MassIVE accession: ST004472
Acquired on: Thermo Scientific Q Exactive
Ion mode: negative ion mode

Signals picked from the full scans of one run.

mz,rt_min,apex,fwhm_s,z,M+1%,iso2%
130.136,10.03,1.0e6,3,-,-,-
130.039,10.03,2.0e6,4,-,-,-
123.963,10.07,9.2e5,2,-,-,-
79.957,10.09,1.5e6,39,-,-,-
124.007,10.09,6.3e7,33,1,2,5
130.134,10.09,2.2e6,8,-,-,-
249.021,10.09,2.2e6,23,-,-,-
130.039,10.12,2.3e6,5,-,-,-
130.039,10.16,2.3e6,4,1,7,-
130.135,10.18,2.3e6,5,1,7,-
130.039,10.22,2.0e6,8,-,-,-
130.040,10.35,1.1e6,4,-,-,-
148.043,10.41,7.6e6,68,1,6,5
176.092,10.83,2.4e6,47,-,-,-
146.966,11.04,3.8e6,42,-,-,-
105.989,11.10,9.0e5,95,-,-,-
180.066,11.14,1.5e7,68,-,-,-
181.069,11.27,1.5e6,67,-,-,-
208.985,11.43,1.3e6,66,1,3,2
141.017,11.53,1.2e7,69,1,5,1
217.003,11.54,9.0e5,24,-,-,-
222.134,11.57,2.8e6,7,1,9,-
201.025,11.58,5.6e6,31,-,-,-
121.029,11.61,2.2e6,393,-,-,-
116.112,11.62,9.3e5,2,-,-,-
124.051,11.63,1.1e6,2,-,-,-
128.035,11.64,9.3e6,5,1,6,-
146.045,11.64,9.9e5,5,1,7,-
237.091,11.65,9.6e6,6,1,8,4
337.044,11.65,4.2e6,6,1,10,-
187.072,11.65,1.4e6,5,1,9,-
360.071,11.65,1.2e6,6,-,-,-
231.098,11.65,9.7e5,5,1,13,-
116.032,11.67,1.4e6,6,-,-,-
216.098,11.67,1.2e6,6,1,9,-
124.007,11.68,1.7e8,6,1,0,5
249.022,11.68,7.3e6,5,1,4,9
125.010,11.68,3.9e6,6,-,-,-
116.111,11.68,1.4e6,2,-,-,-
79.957,11.69,4.1e6,7,-,-,-
125.006,11.69,1.4e6,6,-,-,-
123.964,11.70,2.1e6,2,-,-,-
116.071,11.71,9.4e7,13,1,6,-
310.090,11.72,3.9e6,8,-,-,-
124.052,11.73,1.2e6,2,-,-,-
116.032,11.75,1.4e6,8,-,-,-
119.976,11.78,2.6e6,21,-,-,-
302.155,11.79,4.7e6,12,-,-,-
379.145,11.79,2.1e6,52,-,-,-
305.044,11.97,6.9e6,47,1,11,5
138.019,11.97,1.5e6,18,-,-,-
245.043,11.97,1.9e7,9,1,6,2
94.030,11.97,1.8e6,15,-,-,-
182.009,11.99,3.0e6,15,1,9,-
184.994,12.00,1.0e6,11,-,-,-
91.031,12.01,9.4e5,7,-,-,-
159.029,12.08,9.2e5,14,-,-,-
246.100,12.15,1.0e6,38,-,-,-
91.031,12.16,1.1e6,13,-,-,-
247.068,12.16,1.4e6,48,-,-,-
221.052,12.17,6.6e7,41,-,-,-
223.049,12.17,2.2e7,41,1,0,-
371.159,12.17,6.5e6,34,-,-,-
222.046,12.17,1.7e6,41,-,-,-
166.062,12.19,1.0e6,38,-,-,-
370.156,12.20,1.0e6,34,-,-,-
100.030,12.22,9.2e5,19,-,-,-
245.097,12.22,4.1e7,39,-,-,-
248.071,12.22,1.7e7,48,-,-,-
154.062,12.22,2.4e6,38,-,-,-
185.076,12.23,1.0e8,39,-,-,-
244.094,12.23,3.2e6,39,-,-,-
117.038,12.23,9.6e5,36,-,-,-
220.049,12.25,5.6e6,42,-,-,-
136.051,12.25,3.3e6,37,-,-,-
90.019,12.25,2.1e6,38,-,-,-
185.155,12.26,1.2e6,11,-,-,-
92.034,12.26,2.6e7,38,-,-,-
118.041,12.26,1.3e7,38,-,-,-
123.048,12.26,1.2e7,39,-,-,-
149.055,12.26,7.5e6,39,-,-,-
89.043,12.26,1.6e6,38,1,1,-
105.038,12.27,9.7e6,40,-,-,-
184.073,12.28,8.4e6,39,-,-,-
187.080,12.28,1.4e6,38,-,-,-
184.996,12.28,1.2e6,4,-,-,-
74.023,12.29,1.4e7,38,-,-,-
167.065,12.29,1.2e7,39,1,0,-
91.031,12.29,1.1e6,15,-,-,-
185.158,12.35,1.1e6,7,-,-,-
145.014,12.71,2.5e7,12,-,-,-
101.024,12.71,5.4e6,12,-,-,-
165.019,12.71,1.4e6,8,1,9,-
85.999,12.71,1.2e6,96,-,-,-
146.017,12.73,1.4e6,12,1,17,4
245.043,12.74,1.1e7,9,1,7,2
96.045,12.75,2.5e6,9,-,-,-
184.025,12.75,3.5e6,9,-,-,-
140.035,12.76,5.2e6,9,-,-,-
159.029,12.83,1.2e6,11,1,7,-
146.966,12.89,3.2e6,19,-,-,-
126.905,12.90,1.8e6,109,-,-,-
348.087,12.96,9.0e5,7,1,13,5
115.003,13.00,1.1e7,7,1,5,1
71.013,13.00,1.2e6,7,1,5,-
145.014,13.16,4.5e7,10,1,6,1
101.024,13.16,9.6e6,10,1,5,1
140.035,13.18,9.4e6,8,1,6,1
184.025,13.18,5.8e6,7,1,8,1
96.045,13.18,4.4e6,8,1,6,-
348.087,13.24,2.9e6,7,1,13,4
108.012,13.24,2.2e6,20,1,2,4
167.997,13.24,2.2e6,10,1,3,4
305.044,13.24,1.4e6,29,1,11,4
115.003,13.26,1.5e7,7,1,5,1
71.013,13.26,1.6e6,7,1,4,2
195.051,13.28,6.5e6,30,1,7,2
201.071,13.28,3.0e6,25,-,-,-
117.019,13.30,7.9e6,8,1,5,1
118.051,13.32,5.3e7,16,1,5,1
72.009,13.32,1.1e6,18,1,3,-
182.009,13.34,2.4e6,17,1,7,-
251.070,13.38,5.0e6,7,1,7,4
164.038,13.40,2.5e6,13,-,-,-
201.025,13.43,2.1e6,58,1,10,-
188.056,13.45,2.8e7,8,1,8,1
144.066,13.45,1.5e6,17,-,-,-
131.035,13.45,1.5e6,15,1,6,-
144.077,13.45,1.5e6,14,1,6,-
161.045,13.49,1.8e6,8,1,7,-
73.029,13.49,1.6e6,9,-,-,-
212.092,13.49,1.1e6,7,1,9,-
117.019,13.51,1.5e7,8,1,5,1
152.002,13.51,4.5e6,11,1,3,4
88.040,13.51,1.4e6,34,-,-,-
87.009,13.51,1.1e6,24,1,4,-
147.029,13.53,7.5e6,8,1,5,1
320.092,13.53,2.0e6,8,1,10,-
129.019,13.53,1.1e6,8,1,6,-
166.014,13.56,2.6e7,13,1,8,1
74.024,13.56,2.1e7,14,1,0,-
122.024,13.56,7.2e6,13,1,6,-
304.060,13.56,3.9e6,12,1,11,-
145.061,13.58,3.2e7,12,1,5,1
127.051,13.58,2.4e6,12,1,6,-
103.003,13.58,2.3e6,8,1,4,-
403.555,13.58,1.5e6,10,2,29,-
182.009,13.61,5.5e6,8,1,7,-
94.030,13.61,4.5e6,8,1,6,-
138.019,13.61,2.8e6,8,1,6,-
288.120,13.64,5.9e6,10,1,11,-
146.101,13.64,1.2e6,11,-,-,-
71.013,13.64,9.6e5,8,1,3,-
306.076,13.66,2.2e8,10,1,11,4
613.159,13.66,3.3e6,10,1,23,10
272.088,13.66,2.4e6,10,1,9,-
133.064,13.66,2.0e6,13,1,4,-
145.989,13.66,1.7e6,10,-,-,-
328.058,13.66,1.1e6,13,1,12,4
386.033,13.66,1.1e6,10,1,10,-
193.035,13.66,1.1e6,15,1,8,-
146.045,13.69,1.3e8,10,1,6,1
104.035,13.69,3.0e7,19,-,-,-
128.035,13.69,1.6e7,10,1,6,1
102.056,13.69,1.5e7,10,1,4,-
173.056,13.69,6.4e6,10,1,6,-
306.251,13.69,1.6e6,8,1,11,-
72.009,13.69,9.8e5,16,-,-,-
133.014,13.72,1.6e8,15,1,5,1
115.003,13.72,8.5e6,15,1,5,-
89.024,13.72,1.8e6,18,-,-,-
136.024,13.72,1.2e6,15,-,-,-
382.550,13.72,1.2e6,10,2,38,-
132.965,13.75,2.3e6,15,1,5,-
316.116,13.77,1.1e7,11,1,10,2
132.030,13.77,7.6e6,11,-,-,-
160.061,13.77,5.1e6,10,1,8,-
242.079,13.77,3.4e6,11,1,6,-
133.062,13.77,1.5e6,16,-,-,-
219.562,13.77,1.3e6,10,2,24,-
440.132,13.77,1.0e6,10,1,19,-
214.048,13.83,2.7e7,8,1,6,1
344.032,13.83,4.6e6,11,1,11,9
321.087,13.83,3.0e6,13,1,10,4
98.024,13.83,1.9e6,10,1,5,-
126.905,13.83,1.4e6,8,-,-,-
312.025,13.83,1.3e6,8,1,9,-
187.108,13.83,1.3e6,8,1,8,-
154.062,13.85,3.1e7,8,1,7,-
131.082,13.85,6.9e6,8,1,6,-
174.088,13.85,6.6e6,8,1,8,-
75.008,13.85,1.8e6,97,-,-,-
93.046,13.85,1.0e6,7,-,-,-
359.043,13.85,9.8e5,10,-,-,-
304.115,13.85,9.6e5,11,1,14,-
202.012,13.88,2.7e6,16,1,6,8
606.073,13.91,1.4e6,13,1,19,7
156.929,13.91,1.1e6,13,-,-,-
110.985,13.91,9.7e5,11,-,-,-
157.053,13.93,3.6e6,18,1,4,8
